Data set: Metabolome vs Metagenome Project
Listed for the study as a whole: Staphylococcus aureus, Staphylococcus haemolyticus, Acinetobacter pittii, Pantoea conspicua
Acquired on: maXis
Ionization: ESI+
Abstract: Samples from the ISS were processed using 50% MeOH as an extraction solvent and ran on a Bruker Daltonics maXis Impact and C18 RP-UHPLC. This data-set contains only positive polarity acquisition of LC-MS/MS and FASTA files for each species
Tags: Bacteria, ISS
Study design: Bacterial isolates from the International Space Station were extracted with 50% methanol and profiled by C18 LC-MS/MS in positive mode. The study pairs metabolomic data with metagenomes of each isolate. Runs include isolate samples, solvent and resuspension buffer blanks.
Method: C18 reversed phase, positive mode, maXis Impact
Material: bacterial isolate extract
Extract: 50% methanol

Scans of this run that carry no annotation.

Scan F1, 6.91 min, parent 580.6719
# mz;rel. int.
89.0595;46
121.0654;54
131.0689;35
133.0852;93
144.0792;30
146.0978;26
147.0779;39
165.0878;30
177.1131;66
217.1109;26
232.1268;28
247.2067;48
331.1738;48
353.1927;33
363.1812;64
407.1987;62
437.2385;26
451.2272;94
464.2193;27
495.2545;58
537.2487;46
551.6425;34
569.3128;32
578.6667;82
578.9942;65
580.6697;999

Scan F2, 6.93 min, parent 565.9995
# mz;rel. int.
107.0488;38
121.0656;57
133.0863;103
144.0769;45
147.0824;60
148.0874;44
166.0879;50
177.1155;75
178.1188;45
203.1142;42
247.2058;40
271.1501;40
277.0986;59
287.1521;55
291.2325;49
331.1760;38
363.1869;45
407.2027;97
451.2333;85
495.2623;60
522.2990;60
539.2783;56
564.3224;82
565.9953;999

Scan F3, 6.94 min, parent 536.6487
# mz;rel. int.
89.0594;71
117.0914;58
121.0654;124
133.0883;79
144.0785;151
147.0829;54
177.1125;97
199.0952;73
284.1326;55
287.1465;77
291.2309;66
331.1760;69
363.1800;72
375.1932;96
405.2106;53
407.2078;146
419.2237;58
441.2344;58
451.2325;141
452.2331;62
495.2585;118
525.2943;55
534.6475;113
534.9711;191
536.6473;999

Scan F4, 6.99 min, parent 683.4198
# mz;rel. int.
87.0451;9
89.0592;14
102.0667;17
121.0654;10
124.0786;11
131.0733;8
133.0868;28
134.0945;8
144.0794;14
147.0793;8
149.1003;8
155.0970;11
177.1172;16
188.1077;8
247.2080;21
248.2090;9
271.1545;11
291.2406;24
359.2075;8
407.2097;14
411.2414;22
451.2359;26
617.3815;11
617.8741;18
639.3765;9
640.3664;11
680.9133;9
683.4189;999

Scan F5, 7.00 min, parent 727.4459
# mz;rel. int.
89.0613;18
102.0696;21
121.0687;35
124.0811;27
133.0874;44
144.0805;22
147.0818;16
166.0923;19
177.1133;14
188.1102;16
216.1063;13
221.1371;18
233.1233;13
247.2099;54
291.2366;24
335.1401;13
407.2137;16
411.2422;13
412.2352;15
449.3434;16
495.2605;17
596.3417;12
661.4011;29
661.9120;23
669.3999;22
724.4458;16
725.4557;13
727.4444;999

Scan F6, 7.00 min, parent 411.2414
# mz;rel. int.
83.0858;139
105.0725;145
112.9980;252
116.0604;135
123.1217;260
132.1046;169
132.9628;135
136.0636;401
137.0372;164
139.9969;137
145.0517;154
145.0997;158
149.0277;164
152.0660;154
179.1004;158
188.0393;132
189.8318;137
192.9588;177
196.0863;137
219.0445;149
225.0668;166
260.1477;147
271.2322;301
298.0873;137
299.2654;218
316.2141;141
360.0406;137
411.2391;999

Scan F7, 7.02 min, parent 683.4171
# mz;rel. int.
80.0560;18
121.0670;42
133.0856;34
134.0926;16
144.0812;35
147.0795;23
149.0974;20
166.0921;24
172.0930;19
177.1172;27
189.0955;17
196.1098;23
198.9835;22
210.1235;22
243.1282;17
247.2104;47
291.2321;26
310.1782;24
363.1855;24
395.2374;21
451.2401;16
463.2672;16
479.2588;20
507.2897;21
617.3752;29
617.8749;21
640.3610;20
683.4164;999

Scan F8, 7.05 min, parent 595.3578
# mz;rel. int.
144.0741;75
147.0815;51
189.0854;38
203.0740;37
240.1953;36
265.1384;36
265.1699;49
291.2350;89
293.2073;45
301.1395;84
307.2288;48
308.2574;149
313.2087;52
316.2375;45
317.1560;36
319.2236;49
320.2283;46
329.2472;44
331.1743;43
435.2137;36
451.2316;70
495.2738;36
529.2546;40
551.3074;36
570.9915;39
574.6661;36
593.3500;48
595.3607;999

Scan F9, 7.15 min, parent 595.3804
# mz;rel. int.
127.0391;17
155.0703;7
171.0675;13
230.1105;9
243.1172;9
287.1491;9
291.1935;11
293.2066;23
293.2475;12
295.2408;7
301.1399;13
303.1860;8
307.2265;8
309.2346;12
319.2238;7
323.2590;8
325.2342;14
331.1711;14
331.2209;10
347.1635;8
363.1878;7
375.2066;9
469.2475;13
509.2738;9
564.0336;11
592.0053;7
593.3314;9
595.3809;999

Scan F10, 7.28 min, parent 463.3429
# mz;rel. int.
102.0509;6
111.0389;5
150.0858;43
151.0842;13
176.0695;6
188.0651;6
193.0931;29
194.0453;6
194.0766;110
195.0786;11
211.1022;30
212.1074;8
253.1394;6
289.1675;7
321.2343;6
337.1593;5
420.2321;6
460.9080;6
463.3428;999

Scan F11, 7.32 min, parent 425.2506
# mz;rel. int.
95.0826;96
112.0756;114
112.9995;105
125.0677;118
142.9432;95
157.0957;92
160.0798;98
169.1058;108
187.1411;106
188.9999;121
209.1319;101
229.2188;126
239.1202;105
240.9157;93
242.1824;116
256.1830;105
285.2381;337
309.1878;113
313.2067;98
321.2027;106
324.2366;98
324.3266;384
325.2354;108
343.1322;108
384.2536;263
386.2471;95
423.2497;95
425.2508;999

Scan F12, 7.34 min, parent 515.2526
# mz;rel. int.
120.0435;10
139.0132;8
149.0925;9
155.0065;9
164.7999;9
182.0789;9
225.1855;9
240.0925;9
249.1460;9
260.1693;9
270.9270;8
275.1983;16
276.2269;39
277.2284;14
291.1926;12
331.2231;149
332.2288;19
333.2326;16
341.3038;28
342.3038;12
347.2021;10
356.2616;9
423.1880;10
441.2792;9
497.2467;16
499.2405;10
513.2275;9
515.2526;999

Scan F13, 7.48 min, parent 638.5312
# mz;rel. int.
98.9852;20
173.0178;22
178.8795;20
223.0815;30
224.1367;21
234.9790;20
281.1039;20
287.9628;25
290.2816;20
311.2601;27
313.2699;105
314.2722;31
319.2217;33
321.2395;382
322.2708;999
323.2141;64
323.2729;280
324.2718;26
325.1479;22
325.2307;31
337.1058;26
337.1754;29
339.2504;265
340.2554;39
341.2522;28
558.3635;22
576.5950;23
635.3096;23

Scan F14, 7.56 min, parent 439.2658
# mz;rel. int.
95.0826;45
100.0363;34
112.0739;84
113.0024;49
126.0567;37
135.0803;112
141.0151;65
143.9313;38
157.9715;38
163.0759;48
163.1124;99
164.1135;36
173.0949;117
176.0835;58
189.1194;36
191.1066;999
192.1110;187
233.1885;43
241.0762;35
242.8790;32
299.2567;168
300.2681;67
312.2927;31
321.2439;34
327.2941;32
328.2812;35
437.3087;46
439.2666;131

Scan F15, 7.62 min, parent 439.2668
# mz;rel. int.
62.0585;10
97.0798;11
106.0492;10
109.0995;14
135.0794;18
141.0149;23
142.0220;12
142.1267;11
151.0729;11
169.0660;11
177.0903;14
184.1097;12
191.1067;108
192.1095;15
197.0391;12
205.0836;16
215.0550;10
243.2259;11
298.1237;17
299.1849;13
299.2585;84
300.2701;12
317.1941;24
321.2342;15
340.2516;11
417.0497;12
437.1913;12
439.2661;999

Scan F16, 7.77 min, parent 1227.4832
# mz;rel. int.
127.0406;42
155.0673;100
156.0714;41
164.0042;35
167.9791;35
241.1093;37
299.1834;35
327.1508;47
356.1989;39
367.1483;35
393.2294;36
420.2352;36
515.2700;36
531.9225;35
542.2466;38
549.4904;39
625.2386;98
730.3965;35
739.4448;38
798.3493;40
883.3472;61
921.7043;39
1130.7372;43
1141.4419;36
1142.4723;41
1156.4738;45
1225.4587;39
1227.4790;999

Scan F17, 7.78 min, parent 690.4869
# mz;rel. int.
83.0825;21
84.0788;19
93.0661;17
95.0826;72
97.1006;22
109.0974;67
110.1026;21
121.0979;38
130.0822;37
135.1129;28
137.1283;22
151.1475;23
152.1528;18
163.1447;28
219.2050;61
221.2247;17
225.2133;46
237.2144;91
239.2308;63
280.2558;113
281.2602;41
311.2498;37
313.2641;33
325.2670;17
549.4725;999
550.4753;382
551.4799;119
552.4797;18

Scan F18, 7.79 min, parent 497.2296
# mz;rel. int.
81.0670;26
95.0878;30
135.1137;27
147.0327;24
156.0716;27
158.0398;25
170.0634;26
187.1437;24
213.1160;30
218.0772;27
237.1199;25
287.1850;24
299.1959;44
300.1823;25
313.2039;33
315.1539;25
326.1924;29
371.2310;29
391.1239;25
411.1530;25
420.4681;27
435.2707;24
453.2502;54
454.2698;30
476.2346;25
495.2262;36
495.3059;28
497.2292;999

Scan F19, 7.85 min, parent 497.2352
# mz;rel. int.
90.9742;38
140.0654;28
175.0658;31
178.8181;31
195.0048;28
225.1491;31
239.0824;36
261.0604;28
273.1795;27
299.1897;37
313.2061;64
314.2202;31
339.8131;35
344.2248;31
346.3599;27
352.1554;30
388.2554;29
441.2104;115
441.7733;33
442.2141;64
453.2538;27
462.3173;29
479.2197;29
494.2673;41
495.2184;33
495.2570;64
495.6645;30
497.2341;999

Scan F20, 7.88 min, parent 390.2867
# mz;rel. int.
107.0826;49
113.0193;43
121.0611;37
136.0569;49
136.0741;73
149.0179;39
154.0799;108
155.0127;48
174.9033;37
181.0746;47
204.1310;50
227.1313;47
237.1041;52
256.8125;40
259.2329;39
268.0020;45
273.0503;42
291.1207;41
305.2349;44
309.1465;56
327.1584;39
328.1515;45
351.2416;85
352.2593;43
371.2667;38
372.2881;39
388.2344;43
390.2861;999

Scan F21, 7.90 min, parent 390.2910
# mz;rel. int.
46.0325;69
95.0837;59
103.0506;96
105.0711;68
107.0508;65
119.0850;78
120.0787;999
121.0837;125
131.0479;135
166.0843;315
167.0895;98
169.0398;61
177.0492;71
231.0513;61
256.1276;95
256.2644;63
288.1905;76
291.9792;65
303.1786;69
318.1070;60
327.1561;71
345.1322;63
346.2336;66
347.2146;106
348.0485;65
375.1552;71
375.1975;60
390.2892;378

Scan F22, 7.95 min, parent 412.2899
# mz;rel. int.
117.9940;17
120.0829;16
123.1195;13
133.9828;15
138.1148;13
142.0616;21
154.9456;13
158.9653;13
159.0932;16
168.8856;13
172.0391;16
188.0721;246
189.0783;29
189.1262;13
213.1711;16
242.2950;15
244.1272;18
253.2022;13
253.7466;13
265.2175;22
293.2001;13
327.2355;14
351.2493;17
357.1466;15
366.2845;15
410.3172;22
410.4688;32
412.2890;999

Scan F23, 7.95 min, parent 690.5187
# mz;rel. int.
95.0870;72
97.1031;39
121.1049;37
123.1181;35
135.1194;44
137.1340;39
166.0888;42
219.2134;33
225.2247;25
237.2257;83
239.2414;83
240.2469;24
280.2692;107
281.2717;30
294.2856;24
299.2629;43
311.2632;52
313.2811;41
351.2529;24
378.3065;35
412.2888;56
434.2713;200
435.2732;50
436.2751;27
549.4966;999
550.5002;403
551.5045;91
552.5057;25

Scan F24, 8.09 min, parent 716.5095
# mz;rel. int.
79.0556;44
95.0842;68
97.0974;50
109.1010;68
120.9634;52
121.0981;44
123.1152;48
135.1152;60
149.1340;57
163.1485;43
164.0071;117
219.2042;38
237.2162;159
265.2499;108
266.2472;40
280.2594;64
308.2879;40
311.2526;84
325.2635;49
337.2650;53
339.2825;43
404.3038;75
572.4644;53
575.4936;999
576.4949;451
577.5061;277
578.5125;45
713.4779;56

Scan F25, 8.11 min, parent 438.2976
# mz;rel. int.
98.0618;65
103.9755;57
109.1029;57
110.0727;53
118.9700;50
119.0893;49
127.0071;48
135.1173;63
136.0626;84
142.0628;77
169.0299;50
169.0997;50
179.1065;62
188.0685;208
196.0972;46
203.1752;46
207.1072;77
227.0660;60
231.0947;52
235.1711;47
249.1085;48
267.9609;53
275.1547;46
301.2108;47
303.2429;56
318.2756;57
436.2521;69
438.2966;999

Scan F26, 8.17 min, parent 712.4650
# mz;rel. int.
95.0795;53
109.0978;59
120.9621;488
123.1114;53
135.1122;57
137.1292;71
164.0033;658
194.9936;70
237.2157;117
247.2318;64
265.2441;148
280.2585;55
311.2447;82
339.2814;56
413.1891;81
432.2071;63
549.4685;377
550.4732;244
551.4722;73
571.4505;332
572.4545;135
573.4547;111
575.4846;999
589.4569;55
669.4214;176
669.5258;58
670.4313;168
712.4649;400

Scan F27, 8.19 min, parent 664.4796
# mz;rel. int.
86.1037;24
95.0840;59
109.0984;61
123.1149;32
137.1308;27
151.1452;42
165.1617;31
211.2023;159
212.2107;36
221.2229;28
225.2228;39
239.2337;70
240.2366;32
254.2463;90
282.2757;28
285.2372;56
299.2562;31
306.8561;25
313.2672;62
317.2007;25
337.0988;25
337.2546;32
338.2613;27
350.2970;63
523.4625;999
523.5580;27
524.4642;471
525.4690;71

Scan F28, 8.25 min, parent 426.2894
# mz;rel. int.
109.0972;60
112.0698;67
126.0482;52
138.0683;48
142.0618;51
158.0542;58
167.1004;112
173.0468;55
179.1190;49
183.1105;49
188.0641;131
189.1256;49
203.1099;65
214.0007;54
265.2500;53
272.2587;53
273.1494;53
275.1671;48
285.2309;65
307.1872;49
321.9522;51
324.3191;71
327.2759;55
338.2509;63
424.2779;223
424.3365;63
424.5062;52
426.2896;999

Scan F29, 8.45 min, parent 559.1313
# mz;rel. int.
97.0271;29
204.1768;29
213.0659;27
220.1696;26
223.0589;91
224.0676;47
225.0530;75
227.1889;28
281.0458;26
283.0453;42
286.0107;42
286.0636;26
287.0034;29
299.0621;51
300.0707;39
301.0618;46
301.2124;210
302.2148;68
337.1346;27
345.0057;29
355.0703;26
356.0658;37
357.0638;42
358.0691;36
358.1368;33
361.0221;26
446.1833;31
559.1302;999

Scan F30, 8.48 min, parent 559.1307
# mz;rel. int.
124.0872;50
134.0220;44
145.0856;47
197.1343;43
223.0607;63
225.0591;61
226.0408;45
247.0921;41
248.1776;41
256.2561;40
283.0556;68
285.0151;40
288.0059;93
300.7488;40
301.2107;352
301.8772;40
302.2157;145
357.0688;51
360.0731;42
373.0921;48
375.0820;42
389.1400;45
399.4662;44
461.2189;40
518.3484;46
557.2090;48
557.3972;41
559.1301;999

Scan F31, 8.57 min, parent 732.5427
# mz;rel. int.
95.0851;107
97.0970;56
109.0979;150
135.1127;82
137.1302;71
149.1320;47
163.1470;52
185.9844;48
233.1744;54
247.2371;53
251.2349;52
253.2478;49
261.2591;49
265.2515;70
272.2296;48
282.2699;48
282.2933;78
294.2721;53
308.2887;51
325.2635;61
339.2821;90
406.3313;78
589.5114;516
590.5154;183
591.5282;999
591.6389;44
592.5282;469
593.5315;60

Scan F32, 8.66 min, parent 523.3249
# mz;rel. int.
77.0500;70
155.0817;72
195.0636;430
196.0636;74
213.0552;73
219.0620;68
239.0867;67
254.9789;76
270.3094;66
271.1304;106
279.7477;64
281.1001;412
282.1074;141
283.2665;64
295.1169;86
299.0553;66
351.2487;142
352.2505;151
381.3191;68
392.1539;66
437.2831;275
438.2894;96
443.3746;76
481.2500;183
507.4107;169
507.4453;71
521.3954;96
523.3231;999

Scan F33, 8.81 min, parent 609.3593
# mz;rel. int.
100.0861;139
102.0688;143
107.0488;104
109.0252;104
135.1175;110
155.0074;110
184.8931;143
195.0638;160
199.0874;106
218.0480;117
221.1382;120
231.0587;143
239.9419;137
240.1883;108
269.9760;118
281.0973;298
282.1136;113
329.2100;108
355.7146;110
367.1361;336
368.1479;141
401.2803;110
437.2883;193
438.2866;183
528.3856;106
560.4190;104
605.9301;130
609.3585;999

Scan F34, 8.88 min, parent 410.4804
# mz;rel. int.
57.9579;67
105.0346;65
113.1245;108
139.0680;69
149.0304;70
154.9836;86
156.1688;74
159.1542;91
162.0742;67
167.1137;85
179.1070;63
179.1257;69
179.1443;63
185.1432;78
191.7829;69
198.1000;67
200.8093;85
211.2059;66
214.2518;92
242.2933;96
259.0926;81
280.1628;81
325.2298;77
329.9245;86
358.8975;65
396.3463;90
408.2904;83
410.4797;999

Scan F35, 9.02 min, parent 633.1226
# mz;rel. int.
146.0919;40
149.0428;76
181.1688;39
223.0556;87
225.0411;67
267.8330;53
268.9835;39
287.1516;37
299.0557;62
301.0483;64
303.0161;39
303.0507;51
327.7517;50
329.2298;48
339.0323;39
342.9966;39
357.0496;97
361.0087;39
373.0821;45
374.0849;40
547.3155;39
555.3625;45
584.4172;50
599.9305;39
631.3250;46
631.3958;69
631.4709;48
633.1225;999

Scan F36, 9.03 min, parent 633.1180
# mz;rel. int.
47.9237;61
90.9713;85
123.0358;58
124.0788;63
149.0368;90
168.0951;61
207.0211;77
223.0508;100
225.0370;68
287.0054;93
299.0469;76
305.0103;88
329.2255;78
355.0706;68
357.0497;76
380.7321;107
409.7550;64
416.3119;86
420.2596;68
429.2688;64
473.9542;61
525.8359;58
531.7969;63
559.2205;58
583.3465;60
622.3788;65
631.4149;106
633.1171;999

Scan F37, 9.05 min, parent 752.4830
# mz;rel. int.
120.9602;499
137.1217;114
145.9925;90
164.0002;999
167.9682;127
182.0130;97
284.1466;85
492.2338;97
550.4698;85
577.4902;84
578.4963;114
589.4908;405
590.4940;287
591.5019;101
611.4683;302
611.5939;90
612.3817;91
612.4741;403
613.4836;156
621.3740;91
709.4510;271
710.4545;114
711.4553;219
748.4445;86
749.4526;345
750.4598;240
750.9680;132
752.4752;555

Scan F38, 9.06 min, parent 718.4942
# mz;rel. int.
81.0643;110
93.0650;59
97.0963;72
109.0941;147
123.1085;56
135.1092;81
137.1229;108
149.1238;89
151.1379;51
177.1566;51
191.1680;69
194.9936;77
237.2073;88
265.2420;93
280.2490;56
282.2686;48
294.2660;50
308.2817;89
311.2349;51
312.2407;66
339.2726;102
419.2254;49
575.4691;588
576.4703;270
577.4833;999
578.4865;473
579.4927;83
715.3898;46

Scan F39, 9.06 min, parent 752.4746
# mz;rel. int.
81.0306;81
120.9585;345
131.0666;78
135.1108;98
136.9412;106
145.9871;197
163.9987;999
182.0030;87
222.0576;77
226.0065;82
301.2023;81
351.7198;75
427.1926;91
459.2223;85
577.4832;103
589.4827;397
591.4944;122
611.4623;521
612.4663;318
612.5588;86
613.4819;190
709.4337;310
710.4329;176
711.4467;119
749.4474;449
750.4510;270
750.9720;104
752.4725;698

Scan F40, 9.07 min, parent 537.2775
# mz;rel. int.
102.0910;179
106.9911;153
125.0495;99
152.0453;100
181.1498;100
197.7654;147
209.1258;93
215.1304;102
225.0595;93
226.2032;91
248.0914;95
252.1311;95
256.2487;512
259.1136;104
261.2009;93
283.2489;212
301.1523;93
308.3215;154
311.2764;233
327.3289;93
349.1782;102
397.7844;102
418.0337;91
493.1962;95
534.4083;95
534.4818;104
535.3997;102
537.2789;999

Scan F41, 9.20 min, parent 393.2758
# mz;rel. int.
47.9138;30
116.0589;34
122.0054;41
122.0274;33
140.0579;33
141.9582;36
149.0157;999
150.0192;99
167.0255;70
169.0294;42
184.0111;30
186.1178;31
188.1518;48
230.1195;31
253.0800;33
262.2181;30
266.9877;30
268.8358;32
281.1602;30
291.1679;34
308.2843;36
334.0902;31
345.2722;39
349.2101;31
356.0141;37
379.2960;34
391.2356;49
393.2751;488

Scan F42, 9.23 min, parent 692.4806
# mz;rel. int.
85.0949;21
95.0787;44
107.0809;18
109.0948;84
111.1083;16
123.1096;40
135.1077;24
137.1244;42
221.2116;19
225.2096;24
237.2074;26
239.2230;132
240.2251;58
241.2213;17
282.2633;63
311.2380;20
313.2551;87
314.2629;20
413.2377;22
549.4541;416
550.4579;128
551.3577;16
551.4695;999
552.4746;341
553.4758;67
554.4764;26
689.4720;35
690.4692;16

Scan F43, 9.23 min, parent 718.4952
# mz;rel. int.
81.0661;53
83.0798;41
95.0796;68
97.0947;32
109.0949;62
111.1103;27
117.0844;24
121.0932;47
135.1060;26
149.1214;47
163.9968;23
165.1542;29
239.2236;102
247.2255;32
265.2384;46
282.2647;34
308.2750;72
311.2454;27
313.2536;53
339.2699;56
340.2732;29
563.4638;25
574.4554;34
575.4691;157
576.4753;81
577.4853;999
578.4881;500
579.4940;153

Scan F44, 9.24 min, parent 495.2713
# mz;rel. int.
121.0933;26
163.0980;29
166.0796;24
177.1138;26
184.8729;24
185.8867;25
212.1870;35
233.2595;29
237.1343;25
270.2153;23
270.8427;24
283.2067;30
307.1534;27
346.7976;25
366.1245;25
372.1781;26
377.1764;29
387.7661;32
427.2205;24
432.4712;31
442.7841;26
449.3547;24
459.7806;25
475.8388;32
476.3507;33
492.3745;26
493.3730;24
495.2708;999

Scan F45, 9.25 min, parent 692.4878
# mz;rel. int.
83.0810;13
85.0957;23
95.0801;37
97.0970;24
109.0955;56
111.1108;31
113.1249;14
121.0955;14
123.1112;62
137.1259;21
149.1259;14
151.1389;18
155.0016;17
155.1716;17
223.0592;13
237.2112;24
239.2258;159
240.2331;20
280.2522;15
282.2655;87
313.2581;67
314.2602;21
549.4596;280
550.4630;109
551.4746;999
552.4780;371
553.4808;93
689.4858;19

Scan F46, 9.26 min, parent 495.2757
# mz;rel. int.
97.9094;93
110.1028;100
111.1126;111
142.0464;88
168.0540;132
169.0683;81
184.8840;94
199.1252;84
203.0661;85
205.1450;85
216.0458;79
271.1496;79
279.1689;102
279.2021;84
294.0255;84
294.1209;79
299.1676;97
299.2482;136
307.1698;82
354.2961;108
383.2728;84
396.4052;91
425.1924;85
453.2078;79
464.7764;79
477.2486;94
493.2988;117
495.2747;999

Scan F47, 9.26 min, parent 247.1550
# mz;rel. int.
70.0729;87
80.0963;76
83.0588;113
103.0481;66
107.0539;100
107.0763;90
111.0393;60
121.0811;103
124.0806;999
125.0791;90
126.0863;86
148.0810;321
149.0489;85
149.0819;90
150.0894;113
150.1990;69
152.0514;70
159.1004;116
165.1019;175
182.0433;49
188.0518;83
190.0991;80
202.9245;63
211.0956;89
218.0783;72
219.1512;97
224.0902;53
245.1153;47

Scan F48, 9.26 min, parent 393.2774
# mz;rel. int.
121.0242;103
136.9261;87
137.0517;94
138.0823;101
149.0168;999
150.0159;112
150.0797;106
158.9598;92
169.0372;92
187.0880;119
206.1142;113
209.0959;89
213.1076;105
214.1071;94
218.2751;108
226.0496;115
257.0878;85
263.0891;85
277.1200;97
281.1765;151
289.7869;136
334.1462;106
349.2405;126
355.1647;120
377.2914;85
391.1914;131
391.3583;99
393.2780;198

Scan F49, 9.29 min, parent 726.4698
# mz;rel. int.
83.0796;57
93.0660;61
95.0805;59
97.0963;74
109.0962;52
120.9608;315
121.0947;119
135.1103;101
145.9916;69
149.1258;77
164.0009;906
239.2260;82
265.2406;73
294.2652;91
325.2573;61
339.2784;53
427.1995;85
445.2104;69
467.1857;54
563.4755;434
564.4777;218
585.4575;444
586.4587;152
589.4909;999
590.4923;78
683.4332;230
684.4355;88
726.4697;368

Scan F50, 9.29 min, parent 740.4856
# mz;rel. int.
97.0952;59
120.9600;611
125.1222;63
135.1094;72
137.1268;51
145.9890;107
164.0015;999
165.0075;71
182.0111;51
194.9948;56
239.2267;77
265.2442;60
433.2157;51
481.2238;74
577.4949;444
578.4908;250
579.4928;84
599.4694;654
600.4760;171
603.5074;220
617.4813;79
618.4775;51
697.4435;368
698.4445;139
699.4537;55
737.4573;99
738.4503;51
740.4846;453

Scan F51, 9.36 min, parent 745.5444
# mz;rel. int.
95.0840;38
97.0994;34
109.0987;48
111.1160;35
120.9633;37
123.1152;20
135.1142;61
149.1318;23
151.0847;22
151.1445;22
163.1470;26
164.0060;23
195.0014;24
247.2363;87
265.2480;162
266.2530;33
308.2891;50
309.2866;37
339.2838;53
340.2894;38
579.5237;28
603.5230;999
603.6184;23
604.5259;450
605.5284;137
606.5339;29
699.4630;27
742.5197;35
